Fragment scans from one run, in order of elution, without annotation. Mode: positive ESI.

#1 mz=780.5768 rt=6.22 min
184.0732   7
575.5002   1
591.5337   14
597.4880   3
639.5572   72
721.4796   4
758.5702   1
763.5463   1
780.5759   100

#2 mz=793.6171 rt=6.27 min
184.0730   31
185.0756   4
339.2922   2
340.2967   2
608.5931   6
650.5209   19
651.5242   19
652.5290   100
775.5427   2
784.5844   5
785.5903   6

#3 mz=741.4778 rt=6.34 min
203.1794   1
313.2744   12
314.2778   10
330.2790   1
331.2825   1
598.5911   1
599.5038   18
600.5055   100
739.1589   1

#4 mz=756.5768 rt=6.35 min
184.0731   6
329.3279   10
615.5569   100
756.5789   84

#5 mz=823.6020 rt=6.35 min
184.0722   10
185.0746   1
198.0828   1
225.0988   1
313.2748   1
388.2899   1
599.5021   18
600.5022   1
624.5016   1
625.5104   1
625.5310   1
638.5385   2
638.5728   1
683.5586   3
722.5106   1
741.5489   1
764.5243   1
765.5977   1
765.6236   1
806.5718   1
823.6066   100

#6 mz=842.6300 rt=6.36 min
184.0728   17
657.5671   1
784.5845   53
785.5888   1
839.9341   1
842.6269   100

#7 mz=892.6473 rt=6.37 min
184.0730   15
615.5730   1
709.5765   2
792.5782   1
834.5991   100
835.6086   2
892.6403   91

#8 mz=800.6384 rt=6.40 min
184.0729   32
203.1790   4
269.2263   6
287.2368   10
615.5518   3
659.5612   100
660.5629   2

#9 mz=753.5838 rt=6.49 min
184.0726   100
185.0747   47
186.0764   52
187.0809   13
385.2760   6
387.2794   7
388.2807   5
389.2895   5
478.3290   40
479.3281   6
551.5099   9
570.5220   13
580.5340   7
581.5391   16
581.5597   5
584.5092   7
612.5217   10
613.5013   5
613.5250   18
625.4184   7
625.9200   7
694.5034   14
694.5381   6
713.5405   5
734.5684   35
735.5797   17
750.5939   7
750.6257   26
750.6603   5
751.6188   7

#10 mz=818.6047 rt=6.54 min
184.0736   22
677.5553   1
760.5874   100
818.6138   91

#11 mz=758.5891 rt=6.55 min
184.0736   16
185.0750   1
617.5711   30
734.5682   2
735.5745   1
756.5405   2
756.5731   1
758.5908   100

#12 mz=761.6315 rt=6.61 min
86.0978   4
125.0001   10
184.0727   100
184.8564   5
184.9619   7
185.0750   40
496.3382   3
497.3448   4
578.5209   3
759.1608   21

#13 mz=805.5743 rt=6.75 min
184.0737   11
185.0782   2
504.3474   2
577.5161   100
578.5333   2
581.5271   1
605.5494   2
606.5513   14
620.5763   5
718.5386   64
787.6085   1
787.6445   2

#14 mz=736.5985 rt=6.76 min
184.0724   10
185.0755   1
186.0776   1
361.2772   1
551.5031   1
593.5705   16
594.5763   12
595.5798   64
736.5975   100

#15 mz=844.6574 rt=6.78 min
184.0728   12
786.6012   100
787.6019   3
844.6528   23

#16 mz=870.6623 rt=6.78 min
184.0727   13
786.6058   1
787.6035   5
812.6176   34
870.6591   100

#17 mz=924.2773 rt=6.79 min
147.0623   1
184.0693   1
207.0299   1
221.0869   1
223.0689   2
267.0017   3
281.0499   5
295.0970   1
297.0814   1
339.0410   1
341.0178   6
353.9340   1
355.0699   21
356.0737   1
371.1036   18
415.0461   1
429.0922   15
445.1182   11
503.1032   2
519.1273   1
519.1517   1
520.5067   1
538.5361   1
577.1470   1
593.1558   1
651.1182   1
651.1492   1
782.6021   1
837.6170   3
889.2281   10
924.2656   100

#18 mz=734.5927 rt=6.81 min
184.0734   18
593.5737   100
734.5852   88

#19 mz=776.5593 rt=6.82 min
133.1018   1
184.0732   11
185.0762   2
186.0774   1
203.1795   1
269.2268   1
292.2997   1
318.3147   1
361.2745   25
364.2625   1
387.2901   28
389.3036   1
390.2771   13
413.3061   2
416.2932   21
464.3136   1
484.2824   3
490.3308   1
510.2990   2
577.5160   1
591.5533   1
635.5403   22
718.5735   3
758.5450   3
774.0876   1
776.5681   100

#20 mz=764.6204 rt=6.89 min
184.0734   15
185.0765   1
186.0778   1
280.3009   1
361.2735   1
378.2765   8
387.2901   17
389.3056   1
401.3082   1
404.2903   1
510.2955   1
579.5330   21
603.5373   1
623.5375   8
627.5344   1
744.5565   1
746.5502   1
764.6098   100

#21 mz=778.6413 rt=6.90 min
184.0726   20
185.0769   2
265.2509   2
361.2681   3
362.2751   5
363.2826   3
364.2616   6
365.2644   8
366.2694   3
387.2869   4
388.2915   7
389.3001   5
391.2841   3
392.2793   2
413.3102   8
414.3094   17
415.3130   14
416.2953   2
417.2973   3
418.2971   3
593.5424   4
593.5795   9
636.5501   2
637.5631   100
720.5878   92

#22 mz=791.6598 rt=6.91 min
164.0077   1
184.0732   20
605.5472   11
606.5533   100
607.5597   1
628.5338   2
650.5179   16
651.5335   9
748.4978   8
791.6518   84

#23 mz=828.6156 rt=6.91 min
184.0730   29
185.0744   3
203.1748   2
225.0997   3
297.2616   3
315.2686   7
463.3408   3
603.5339   18
604.5356   100
627.5429   3
628.5401   8
629.5450   13
643.5681   18
687.5936   74
727.5252   2
727.5506   4
746.6024   2
768.5715   7
769.5554   10
770.5947   24

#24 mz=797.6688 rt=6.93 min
125.0010   2
184.0737   99
185.0764   8
608.5701   10
654.5543   20
655.5579   18
656.5609   100
779.6411   2
795.0917   3

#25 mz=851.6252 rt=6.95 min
184.0748   4
225.1006   3
341.3039   5
578.5259   3
627.5339   100
628.5291   1
652.5319   2
652.5548   1
653.5465   1
710.5217   4
750.5441   9
764.5773   2
769.5930   12
791.5112   2
851.6229   92

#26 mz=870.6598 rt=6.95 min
184.0732   12
628.5384   1
685.6092   2
769.5681   1
812.6153   10
870.6598   100

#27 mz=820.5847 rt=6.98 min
184.0728   100
679.5641   59
762.5994   98
817.9996   4

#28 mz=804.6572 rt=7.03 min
184.0719   15
605.5508   8
619.5637   8
663.5734   4
703.5454   3
746.6036   100
747.6086   1
772.6203   1
804.6600   36

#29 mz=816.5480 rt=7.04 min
184.0732   38
591.5118   2
592.5103   2
592.5348   4
592.5639   2
629.5609   5
630.5497   4
631.5658   100
653.5546   3
675.5378   13
703.5277   3
756.4440   4
756.4796   13
756.5499   2
757.5096   7
757.5411   5
758.5614   10
758.6063   13
772.5871   2
772.6257   18
773.4936   11
773.5283   4
773.6154   4
794.6181   4
795.5852   2
801.5120   2

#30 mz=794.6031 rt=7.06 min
184.0728   4
589.5522   3
611.5374   2
653.5497   27
654.5490   1
735.5280   15
794.5983   100

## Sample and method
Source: Mus musculus
Study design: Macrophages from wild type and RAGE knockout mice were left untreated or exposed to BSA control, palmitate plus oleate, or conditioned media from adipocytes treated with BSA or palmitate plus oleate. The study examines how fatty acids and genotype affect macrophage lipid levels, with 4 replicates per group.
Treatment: palmitate + oleate
Genotype: RAGE knockout
Material: macrophages
Method: QTOF positive mode
Project: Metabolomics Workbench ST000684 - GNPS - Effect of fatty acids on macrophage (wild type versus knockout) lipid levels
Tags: Metabolomics Workbench, ST000684, MS analysis
Repository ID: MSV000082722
